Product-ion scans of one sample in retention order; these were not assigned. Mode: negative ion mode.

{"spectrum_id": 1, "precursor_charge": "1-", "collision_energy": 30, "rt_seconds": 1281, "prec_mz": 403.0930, "peak_list": [[115.9196,1000],[100.9324,791],[158.9747,698],[308.1900,203],[171.9099,197],[122.8443,179],[124.9681,177],[274.2821,176],[285.1747,176],[71.9985,172],[162.1307,161],[185.8187,154]]}

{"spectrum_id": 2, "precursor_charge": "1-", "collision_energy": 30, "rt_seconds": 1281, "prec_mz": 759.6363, "peak_list": [[210.2646,1000],[652.5974,88],[150.9875,85],[331.0885,77],[240.2352,70],[747.1800,70],[78.9179,70],[383.2202,70],[146.1635,64],[128.8496,64],[91.0207,64],[381.1909,62]]}

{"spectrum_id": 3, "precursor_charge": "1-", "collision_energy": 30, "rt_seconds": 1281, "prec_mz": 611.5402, "peak_list": [[91.0210,1000],[210.2577,947],[93.0166,494],[519.5145,312],[210.2415,288],[212.1374,174],[54.0404,174],[162.0467,172],[374.3452,154],[156.9621,153],[326.1230,146],[86.0138,146],[280.0012,143],[109.9653,133]]}

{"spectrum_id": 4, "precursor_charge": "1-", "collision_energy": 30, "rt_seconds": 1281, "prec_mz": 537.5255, "peak_list": [[537.5252,1000],[59.0128,990],[507.5139,416],[91.0209,145],[335.8465,79],[313.2997,75],[493.4985,74],[494.7030,70],[252.3006,70],[186.7778,68],[52.9179,66],[359.7661,65],[247.9122,64]]}

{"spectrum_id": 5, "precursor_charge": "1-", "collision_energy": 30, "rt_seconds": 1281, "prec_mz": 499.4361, "peak_list": [[499.4351,1000],[93.0167,441],[407.3898,318],[91.0210,247],[479.4308,85],[93.0002,63],[369.3860,63],[368.2115,59],[191.8517,58],[148.0972,56],[264.8263,51],[246.2130,48]]}

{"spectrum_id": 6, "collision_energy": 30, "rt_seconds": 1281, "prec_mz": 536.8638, "peak_list": [[210.8732,1000],[59.0127,689],[210.8859,400],[507.5152,182],[416.4714,155],[317.0691,146],[468.4517,144],[128.8622,141],[407.1138,131],[106.9407,116],[291.8395,114],[483.3031,112],[290.6897,105],[124.0307,102]]}

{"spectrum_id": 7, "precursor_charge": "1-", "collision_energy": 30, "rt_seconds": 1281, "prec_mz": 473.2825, "peak_list": [[473.2826,1000],[210.8711,189],[210.8524,107],[437.5316,49],[299.0627,47],[210.8907,45],[339.6642,41],[331.2782,40],[398.1398,40],[210.8340,39],[52.9487,37],[210.9234,37]]}

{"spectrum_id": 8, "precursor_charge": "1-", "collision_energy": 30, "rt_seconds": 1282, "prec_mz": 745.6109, "peak_list": [[699.6025,1000],[52.0005,241],[398.0970,233],[454.8987,224],[272.0617,216],[65.9662,208],[111.9105,204],[302.7969,202],[61.9872,200],[62.0846,187]]}

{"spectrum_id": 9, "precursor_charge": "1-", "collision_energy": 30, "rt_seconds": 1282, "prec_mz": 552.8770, "peak_list": [[210.8093,1000],[91.0210,498],[210.8221,489],[59.0127,407],[537.4706,330],[522.5349,272],[521.3692,134],[268.8460,128],[75.8782,120],[99.1357,118],[258.7980,110],[324.7676,109],[184.1827,109],[51.0659,108]]}

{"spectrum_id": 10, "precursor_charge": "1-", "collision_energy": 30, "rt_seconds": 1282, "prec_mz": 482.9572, "peak_list": [[210.2353,1000],[59.0127,382],[91.0210,177],[467.3907,123],[75.0078,88],[85.0285,81],[72.9919,73],[449.1886,72],[393.4076,71],[109.9735,66],[175.0399,61],[198.9068,61],[52.9554,60]]}

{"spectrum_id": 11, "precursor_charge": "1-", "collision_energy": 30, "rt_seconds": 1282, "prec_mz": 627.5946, "peak_list": [[211.9213,1000],[429.8589,145],[366.1632,140],[148.9683,120],[316.8438,118],[348.1038,117],[224.0481,115],[78.9902,111]]}

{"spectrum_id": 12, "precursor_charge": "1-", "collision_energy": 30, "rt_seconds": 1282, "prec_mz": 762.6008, "peak_list": [[61.9873,1000],[59.0126,39],[700.4583,34]]}

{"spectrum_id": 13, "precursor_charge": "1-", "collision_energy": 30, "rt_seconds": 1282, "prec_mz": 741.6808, "peak_list": [[213.9796,1000],[528.8943,212],[664.7733,209],[459.0480,209],[586.5333,208],[436.3462,206],[390.1971,204],[597.1062,204],[492.9473,189],[387.3380,189],[128.9460,188],[219.7610,186],[249.9176,185],[185.2025,179]]}

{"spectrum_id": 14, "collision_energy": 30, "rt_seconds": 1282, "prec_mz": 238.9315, "peak_list": [[223.0281,1000],[102.9558,458],[195.1384,115],[112.9843,44],[154.0625,36],[91.0211,32]]}

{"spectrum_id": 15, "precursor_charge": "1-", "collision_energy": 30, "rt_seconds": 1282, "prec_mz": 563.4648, "peak_list": [[495.4779,1000],[378.3215,333],[127.1622,317],[296.8301,292],[52.9579,263]]}

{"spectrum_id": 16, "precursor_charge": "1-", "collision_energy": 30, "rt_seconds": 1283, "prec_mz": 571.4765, "peak_list": [[214.3531,1000],[302.6029,429],[91.0210,370],[147.6044,267],[222.7351,259],[66.2821,248],[447.0273,248],[127.6234,232],[94.6005,231],[129.4623,231],[77.1529,226],[51.6178,209]]}

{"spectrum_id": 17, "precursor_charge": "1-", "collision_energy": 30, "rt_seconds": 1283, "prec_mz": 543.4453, "peak_list": [[213.0069,1000],[527.4482,918],[224.8498,888],[196.9131,800],[480.9485,776],[341.8941,738],[272.2914,714],[383.0916,624]]}

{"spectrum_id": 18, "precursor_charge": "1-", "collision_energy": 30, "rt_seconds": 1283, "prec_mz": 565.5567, "peak_list": [[59.0127,1000],[565.5568,805],[535.5457,350],[91.0211,158],[481.4076,146],[486.0237,93],[469.2436,91],[527.8004,88],[291.0123,78],[136.9048,75]]}

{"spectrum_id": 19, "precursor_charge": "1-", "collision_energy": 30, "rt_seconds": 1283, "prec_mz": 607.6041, "peak_list": [[607.6038,1000],[59.0128,520],[577.5923,197],[539.5046,180],[91.0210,135],[363.8050,130],[402.3257,121],[267.3371,118],[426.2530,116],[304.0186,105],[75.9088,103],[58.9845,101]]}

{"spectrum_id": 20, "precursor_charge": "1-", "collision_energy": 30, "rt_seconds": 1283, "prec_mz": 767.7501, "peak_list": [[536.3416,1000],[451.0313,991],[93.9421,934],[100.8715,912],[85.9796,891],[399.1484,867],[196.9545,824]]}

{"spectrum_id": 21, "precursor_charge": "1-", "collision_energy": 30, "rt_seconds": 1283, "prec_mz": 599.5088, "peak_list": [[91.0210,1000],[410.8791,822],[553.4143,745],[490.7000,714],[418.3820,708],[267.9489,694],[236.9313,677],[288.2220,660],[224.0278,657],[560.8732,625],[56.0238,585]]}

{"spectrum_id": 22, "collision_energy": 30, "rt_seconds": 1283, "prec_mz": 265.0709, "peak_list": [[129.0126,1000],[96.9590,970],[112.9845,909],[128.0092,720],[129.0063,494],[61.9874,354],[64.0970,272],[95.9811,267],[146.0925,255],[161.1130,248],[67.9287,244]]}

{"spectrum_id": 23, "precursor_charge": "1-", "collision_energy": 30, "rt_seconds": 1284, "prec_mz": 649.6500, "peak_list": [[59.0127,1000],[649.6530,545],[619.6389,238],[91.0210,179],[136.9052,106],[162.1297,97],[221.0461,96],[536.1395,95],[494.4371,95],[51.9430,91],[535.4858,90],[81.0770,89],[230.8128,87],[153.9919,85]]}

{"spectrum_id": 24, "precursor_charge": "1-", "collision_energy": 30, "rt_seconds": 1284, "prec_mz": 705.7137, "peak_list": [[59.0127,1000],[705.7127,484],[700.2463,243],[675.7006,183],[570.5234,119],[267.9758,118],[322.0844,118],[117.0425,110],[111.0554,104],[307.8073,102]]}

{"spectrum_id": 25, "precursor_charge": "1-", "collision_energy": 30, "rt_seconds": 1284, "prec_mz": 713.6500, "peak_list": [[618.2281,1000],[695.0916,851],[517.0878,826],[127.1103,759],[126.9758,712]]}

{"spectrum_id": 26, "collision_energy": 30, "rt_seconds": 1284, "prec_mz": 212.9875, "peak_list": [[128.0092,1000],[168.9890,37]]}

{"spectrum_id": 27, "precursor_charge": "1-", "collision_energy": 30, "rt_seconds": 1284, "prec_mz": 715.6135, "peak_list": [[211.2224,1000],[102.0587,968],[373.9297,963],[358.2861,933],[108.1121,920],[181.0397,913],[58.9053,896]]}

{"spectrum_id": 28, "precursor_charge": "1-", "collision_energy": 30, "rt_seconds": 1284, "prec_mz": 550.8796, "peak_list": [[210.2253,1000],[210.2379,688],[59.0128,337],[521.5297,212],[482.4629,120],[401.3467,117],[299.9817,112],[378.6555,111],[349.3493,110],[281.2959,107],[483.4445,106],[391.3300,105],[187.9372,104],[126.8534,102]]}

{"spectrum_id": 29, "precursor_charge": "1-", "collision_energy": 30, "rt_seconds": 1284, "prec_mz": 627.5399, "peak_list": [[210.2248,1000],[210.2062,525],[221.0778,232],[210.1905,229],[210.2591,210],[210.2438,195],[302.7397,175],[209.8145,167],[148.1433,167],[380.9540,165],[566.5915,164],[599.1196,161],[80.9361,161],[74.8852,157]]}

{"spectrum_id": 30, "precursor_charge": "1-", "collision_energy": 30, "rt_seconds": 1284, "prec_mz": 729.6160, "peak_list": [[620.2126,1000],[721.2038,850],[602.2578,807],[290.3582,791],[385.3714,777],[369.4009,767],[162.1265,763],[294.2712,722],[217.9803,716],[64.9031,700],[138.9509,668],[119.8943,644],[51.9599,595]]}

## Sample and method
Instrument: Thermo Q Exactive HF-X Orbitrap
Method: reversed phase C30, polarity switching
Run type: pooled QC
This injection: material: Blood (plasma); chromatography: Reversed phase; Thermo Accucore C30 (150 x 2.1 mm, 2.6 µm); sec fraction: QC Pool
Data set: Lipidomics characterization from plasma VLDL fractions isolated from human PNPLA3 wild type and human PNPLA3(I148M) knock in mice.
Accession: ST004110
